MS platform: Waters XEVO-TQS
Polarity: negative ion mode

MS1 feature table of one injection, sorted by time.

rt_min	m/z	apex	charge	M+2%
6.65	215.170	9.5e6	-	-
6.65	214.786	9.3e6	-	-
6.65	214.658	7.8e6	-	-
6.65	215.106	7.2e6	-	-
6.65	215.234	6.1e6	-	-
6.65	215.298	4.2e6	-	-
6.65	295.833	2.6e6	-	-
6.65	236.168	2.3e6	-	-
6.65	312.798	1.8e6	-	-
6.65	299.098	1.6e6	-	-
6.65	312.030	1.6e6	-	-
6.65	311.774	1.1e6	-	-
6.69	451.070	5.2e6	-	-
6.69	451.198	5.0e6	-	-
6.69	450.622	4.7e6	-	-
6.69	450.558	4.6e6	-	-
6.69	451.006	4.4e6	-	-
6.69	450.814	4.4e6	-	-
6.69	236.040	3.9e6	-	-
6.69	450.494	3.9e6	-	-
6.69	450.750	3.6e6	-	-
6.69	450.686	3.5e6	-	-
6.69	451.134	3.1e6	-	-
6.69	296.154	2.9e6	-	-
6.69	450.045	2.7e6	-	-
6.69	255.694	2.0e6	-	-
6.69	128.101	1.8e6	-	-
6.69	296.410	1.7e6	-	-
6.74	339.301	3.4e6	-	-
6.74	312.542	3.4e6	-	-
6.74	283.734	3.2e6	-	-
6.74	312.862	2.9e6	-	-
6.74	127.717	1.6e6	-	-
6.74	208.192	1.5e6	-	-
6.83	294.425	2.6e6	-	-
6.83	478.147	2.1e6	-	-
6.83	314.590	1.9e6	-	-
6.83	282.582	1.7e6	-	-
6.83	151.021	1.6e6	-	-
6.87	117.345	9.8e6	-	-
6.87	72.976	4.4e6	-	-
6.87	72.912	3.6e6	-	-
6.87	128.037	3.5e6	-	-
6.87	223.557	2.2e6	-	-
6.87	223.877	1.9e6	-	-
6.87	137.000	1.8e6	-	-
6.87	252.877	1.5e6	-	-
6.87	292.249	1.3e6	-	-
6.91	116.384	6.2e6	-	-
6.91	223.621	2.9e6	-	-
6.91	223.749	2.6e6	-	-
6.91	303.451	2.4e6	-	-
6.91	478.467	2.2e6	-	-
6.91	195.004	2.2e6	-	-
6.91	477.891	2.2e6	-	-
6.91	175.093	1.7e6	-	-
6.91	301.659	1.7e6	-	-
6.91	146.987	1.7e6	-	-
6.91	195.068	1.6e6	-	-
6.91	150.637	1.6e6	-	-
6.91	221.700	1.6e6	-	-
6.91	117.985	1.4e6	-	-
6.91	314.334	1.4e6	-	-
6.96	172.788	2.1e6	-	-
6.96	128.165	1.8e6	-	-
6.96	127.781	1.6e6	-	-
6.96	339.557	1.6e6	-	-
6.96	314.398	1.4e6	-	-
6.96	255.886	1.4e6	-	-
7.00	311.198	5.7e6	-	-
7.00	61.835	5.5e6	-	-
7.00	314.206	2.7e6	-	-
7.00	164.465	2.5e6	-	-
7.00	118.881	2.5e6	-	-
7.00	294.233	2.5e6	-	-
7.00	294.745	2.3e6	-	-
7.00	150.765	2.1e6	-	-
7.00	174.901	2.0e6	-	-
7.00	121.186	1.9e6	-	-
7.00	305.436	1.8e6	-	-
7.00	194.748	1.5e6	-	-
7.00	179.382	1.4e6	-	-
7.00	127.909	1.1e6	-	-
7.00	293.145	1.0e6	-	-
7.05	62.219	3.2e6	-	-
7.05	194.940	2.2e6	-	-
7.05	178.486	2.1e6	-	-
7.05	326.177	2.0e6	-	-
7.05	173.172	1.7e6	-	-
7.05	118.817	1.5e6	-	-
7.09	201.086	1.8e6	-	-
7.09	213.249	1.6e6	-	-
7.09	303.195	1.2e6	-	-
7.13	73.104	5.6e6	-	-
7.13	314.847	1.7e6	-	-
7.13	155.118	1.6e6	-	-
7.13	146.859	1.6e6	-	-
7.18	283.862	2.0e6	-	-
7.18	200.894	1.4e6	-	-
7.22	223.877	2.0e6	-	-
7.22	256.078	1.8e6	-	-
7.22	216.258	1.5e6	-	-
7.22	294.169	1.4e6	-	-
7.27	214.210	2.1e6	-	-
7.27	172.724	1.6e6	-	-
7.27	88.982	1.5e6	-	-
7.27	256.270	1.4e6	-	-
7.31	217.475	2.2e6	-	-
7.31	305.692	2.1e6	-	-
7.31	304.028	1.9e6	-	-
7.31	217.667	1.7e6	-	-
7.35	94.488	1.9e6	-	-
7.35	305.244	1.2e6	-	-
7.35	174.773	1.1e6	-	-
7.40	115.296	9.3e6	-	-
7.40	133.863	7.8e6	-	-
7.40	134.119	7.8e6	-	-
7.40	133.991	6.9e6	-	-
7.40	134.183	6.6e6	-	-
7.40	133.927	6.4e6	-	-
7.40	133.799	6.4e6	-	-
7.40	115.360	6.3e6	-	-
7.40	134.055	5.5e6	-	-
7.40	133.671	4.6e6	-	-
7.40	134.247	4.5e6	-	-
7.40	224.005	3.9e6	-	-
7.40	134.311	3.0e6	-	-
7.40	71.055	2.8e6	-	-
7.40	89.110	2.6e6	-	-
7.40	71.183	2.5e6	-	-
7.40	310.493	2.4e6	-	-
7.40	70.735	2.3e6	-	-
7.40	71.247	2.3e6	-	-
7.40	70.863	2.1e6	-	-
7.40	89.046	2.0e6	-	-
7.40	305.820	2.0e6	-	-
7.40	127.717	1.8e6	-	-
7.40	305.500	1.7e6	-	-
7.40	312.926	1.7e6	-	-
7.40	303.259	1.6e6	-	-
7.40	115.872	1.4e6	-	-
7.40	70.543	1.3e6	-	-
7.44	133.607	4.7e6	-	-
7.44	133.735	4.0e6	-	-
7.44	70.799	3.2e6	-	-
7.44	134.375	3.1e6	-	-
7.44	303.708	2.4e6	-	-
7.44	212.225	1.8e6	-	-
7.44	134.951	1.8e6	-	-
7.44	305.756	1.6e6	-	-
7.44	301.659	1.3e6	-	-
7.53	135.015	2.4e6	-	-
7.53	134.567	2.2e6	-	-
7.53	135.079	2.0e6	-	-
7.53	134.759	2.0e6	-	-
7.53	134.631	2.0e6	-	-
7.53	221.636	1.4e6	-	-
7.57	292.441	1.8e6	-	-
7.57	201.150	1.1e6	-	-
7.62	478.147	1.7e6	-	-
7.62	150.957	1.4e6	-	-
7.62	127.781	1.2e6	-	-
7.66	95.256	2.1e6	-	-
7.66	284.182	1.7e6	-	-
7.66	478.019	1.4e6	-	-
7.66	223.429	1.3e6	-	-
7.70	312.606	2.2e6	-	-
7.70	297.370	1.8e6	-	-
7.70	120.994	1.8e6	-	-
7.70	283.862	1.4e6	-	-
7.75	175.157	7.1e6	-	-
7.75	253.005	4.7e6	-	-
7.75	253.069	4.4e6	-	-
7.75	252.877	3.9e6	-	-
7.75	296.794	3.5e6	-	-
7.75	253.133	3.1e6	-	-
7.75	119.009	2.5e6	-	-
7.75	303.579	2.2e6	-	-
7.75	203.198	2.2e6	-	-
7.75	295.129	2.0e6	-	-
7.75	134.887	1.6e6	-	-
7.79	174.645	9.7e6	-	-
7.79	174.965	9.3e6	-	-
7.79	174.837	9.0e6	-	-
7.79	175.093	8.9e6	-	-
7.79	174.581	8.9e6	-	-
7.79	174.709	8.5e6	-	-
7.79	195.004	7.5e6	-	-
7.79	194.748	7.0e6	-	-
7.79	194.812	6.7e6	-	-
7.79	195.068	6.6e6	-	-
7.79	175.221	6.5e6	-	-
7.79	174.517	6.4e6	-	-
7.79	96.345	6.0e6	-	-
7.79	194.876	5.5e6	-	-
7.79	194.684	5.5e6	-	-
7.79	194.491	4.9e6	-	-
7.79	194.427	4.5e6	-	-
7.79	252.749	4.1e6	-	-
7.79	195.132	4.0e6	-	-
7.79	194.363	3.2e6	-	-
7.79	118.817	3.1e6	-	-
7.79	252.813	2.9e6	-	-
7.79	118.945	2.3e6	-	-
7.79	172.980	2.3e6	-	-
7.79	119.073	2.2e6	-	-
7.79	216.322	2.1e6	-	-
7.84	237.001	5.0e6	-	-
7.84	165.170	3.9e6	-	-
7.84	312.478	3.6e6	-	-
7.84	312.542	2.8e6	-	-
7.84	118.753	2.7e6	-	-
7.84	200.958	2.4e6	-	-
7.84	292.761	2.1e6	-	-
7.84	303.323	2.1e6	-	-
7.84	301.595	2.0e6	-	-
7.84	303.195	2.0e6	-	-
7.84	164.529	1.8e6	-	-
7.84	118.881	1.8e6	-	-
7.84	301.403	1.7e6	-	-
7.84	305.628	1.5e6	-	-
7.84	223.557	1.3e6	-	-
7.88	164.914	4.5e6	-	-
7.88	164.786	4.2e6	-	-
7.88	165.298	3.5e6	-	-
7.88	296.730	3.2e6	-	-
7.88	294.361	2.3e6	-	-
7.88	119.137	1.7e6	-	-
8.01	194.940	8.5e6	-	-
8.01	194.748	8.4e6	-	-
8.01	79.314	6.4e6	-	-
8.01	211.137	6.4e6	-	-
8.01	194.619	6.3e6	-	-
8.01	194.555	5.9e6	-	-
8.01	210.945	5.2e6	-	-
8.01	178.742	4.1e6	-	-
8.01	195.260	4.1e6	-	-
8.01	314.718	4.1e6	-	-
8.01	254.542	4.0e6	-	-
8.01	195.196	3.9e6	-	-
8.01	314.590	3.9e6	-	-
8.01	254.606	3.8e6	-	-
8.01	236.617	3.6e6	-	-
8.01	236.681	3.3e6	-	-
8.01	314.654	3.3e6	-	-
8.01	296.602	2.5e6	-	-
8.01	212.289	2.0e6	-	-
8.06	78.354	5.2e6	-	-
8.06	210.881	5.2e6	-	-
8.06	339.173	4.6e6	-	-
8.06	339.237	4.5e6	-	-
8.06	236.809	3.7e6	-	-
8.06	198.973	3.7e6	-	-
8.06	314.782	3.6e6	-	-
8.06	236.553	3.5e6	-	-
8.06	338.661	3.4e6	-	-
8.06	237.129	3.1e6	-	-
8.06	314.847	3.0e6	-	-
8.06	325.537	3.0e6	-	-
8.06	466.881	2.9e6	-	-
8.06	466.945	2.8e6	-	-
8.06	264.785	2.4e6	-	-
8.06	175.221	2.2e6	-	-
8.06	292.633	2.2e6	-	-
8.06	125.348	2.1e6	-	-
8.06	326.241	2.0e6	-	-
8.06	311.774	1.9e6	-	-
8.06	292.312	1.8e6	-	-
8.06	293.081	1.7e6	-	-
8.06	292.569	1.6e6	-	-
8.10	311.133	6.3e6	-	-
8.10	325.217	6.0e6	-	-
8.10	311.198	5.5e6	-	-
8.10	232.903	3.2e6	-	-
8.10	232.775	2.9e6	-	-
8.10	236.745	2.8e6	-	-
8.10	265.105	2.8e6	-	-
8.10	232.967	2.5e6	-	-
8.10	199.101	2.5e6	-	-
8.10	178.550	2.2e6	-	-
8.10	223.941	2.1e6	-	-
8.10	264.721	1.6e6	-	-
8.14	324.833	6.9e6	-	-
8.14	211.073	5.9e6	-	-
8.14	210.561	4.4e6	-	-
8.14	324.577	3.9e6	-	-
8.14	312.414	3.0e6	-	-
8.14	325.665	2.7e6	-	-
8.14	312.158	1.2e6	-	-
8.19	310.685	6.1e6	-	-
8.19	311.070	5.9e6	-	-
8.19	211.009	5.8e6	-	-
8.19	211.201	5.0e6	-	-
8.19	303.644	2.5e6	-	-
8.19	265.169	2.1e6	-	-
8.19	326.177	1.9e6	-	-
8.19	294.553	1.9e6	-	-
8.19	141.289	1.7e6	-	-
8.19	312.798	1.5e6	-	-
8.19	301.723	1.2e6	-	-
8.23	210.817	5.5e6	-	-
8.23	210.689	5.0e6	-	-
8.23	210.753	4.7e6	-	-
8.23	198.717	3.6e6	-	-
8.23	210.625	3.5e6	-	-
8.23	190.586	3.0e6	-	-
8.23	450.302	2.1e6	-	-
8.23	121.122	1.5e6	-	-
8.28	132.774	6.8e6	-	-
8.28	191.162	5.0e6	-	-
8.28	190.906	4.9e6	-	-
8.28	190.842	4.7e6	-	-
8.28	297.050	4.2e6	-	-
8.28	294.937	3.8e6	-	-
8.28	190.650	3.7e6	-	-
8.28	191.290	3.3e6	-	-
8.28	190.458	2.8e6	-	-
8.28	191.354	2.3e6	-	-
8.28	325.601	1.8e6	-	-
8.28	303.708	1.7e6	-	-
8.32	191.098	5.8e6	-	-
8.32	190.714	4.7e6	-	-
8.32	190.778	4.4e6	-	-
8.32	190.970	4.4e6	-	-
8.32	191.226	4.1e6	-	-
8.32	191.034	3.3e6	-	-
8.32	303.451	2.8e6	-	-
8.32	214.274	2.6e6	-	-
8.32	292.761	2.0e6	-	-
8.32	303.259	1.7e6	-	-
8.32	223.557	1.4e6	-	-
8.41	164.978	4.6e6	-	-
8.41	165.042	3.5e6	-	-
8.41	294.809	3.4e6	-	-
8.41	292.633	1.7e6	-	-
8.45	164.593	3.0e6	-	-
8.45	303.323	1.9e6	-	-
8.45	311.710	1.7e6	-	-
8.50	136.872	1.8e6	-	-
8.50	137.000	1.5e6	-	-
8.50	207.616	1.3e6	-	-
8.50	265.233	1.3e6	-	-
8.54	303.516	3.0e6	-	-
8.54	141.225	2.2e6	-	-
8.54	252.813	1.8e6	-	-
8.54	137.064	1.7e6	-	-
8.54	284.054	1.4e6	-	-
8.54	120.930	1.4e6	-	-
8.58	292.569	2.4e6	-	-
8.58	303.836	2.3e6	-	-
8.58	450.045	2.0e6	-	-
8.58	305.948	1.6e6	-	-
8.58	301.659	1.5e6	-	-
8.63	164.658	5.1e6	-	-
8.63	172.916	4.2e6	-	-
8.63	165.298	2.7e6	-	-
8.63	164.529	2.0e6	-	-
8.63	449.853	1.5e6	-	-
8.63	294.361	1.4e6	-	-
8.67	155.246	1.2e6	-	-
8.71	232.711	2.4e6	-	-
8.71	292.953	1.9e6	-	-
8.71	255.630	1.6e6	-	-
8.71	233.096	1.3e6	-	-
8.76	165.234	3.2e6	-	-
8.76	154.734	2.7e6	-	-
8.76	164.722	2.6e6	-	-
8.76	118.689	2.0e6	-	-
8.76	264.977	1.9e6	-	-
8.76	312.414	1.5e6	-	-
8.76	136.936	1.5e6	-	-
8.76	127.781	1.1e6	-	-
8.80	94.744	6.6e6	-	-
8.80	172.788	4.1e6	-	-
8.80	164.465	2.4e6	-	-
8.80	175.093	1.8e6	-	-
8.80	256.014	1.2e6	-	-
8.80	283.990	1.2e6	-	-
8.85	172.724	3.2e6	-	-
8.85	197.052	2.0e6	-	-
8.85	154.926	1.9e6	-	-
8.85	155.182	1.6e6	-	-
8.85	294.937	1.6e6	-	-
8.85	233.160	1.4e6	-	-
8.89	232.839	1.8e6	-	-
8.89	209.152	1.6e6	-	-
8.89	232.519	1.6e6	-	-
8.89	132.454	1.3e6	-	-
8.93	172.468	2.7e6	-	-
8.93	207.744	1.9e6	-	-
8.93	154.478	1.9e6	-	-
8.93	128.037	1.6e6	-	-
8.93	127.973	1.5e6	-	-
8.93	303.708	1.3e6	-	-
8.93	301.723	1.0e6	-	-
8.98	173.108	3.8e6	-	-
8.98	172.660	3.6e6	-	-
8.98	120.738	2.1e6	-	-
8.98	303.964	2.0e6	-	-
8.98	78.802	1.8e6	-	-
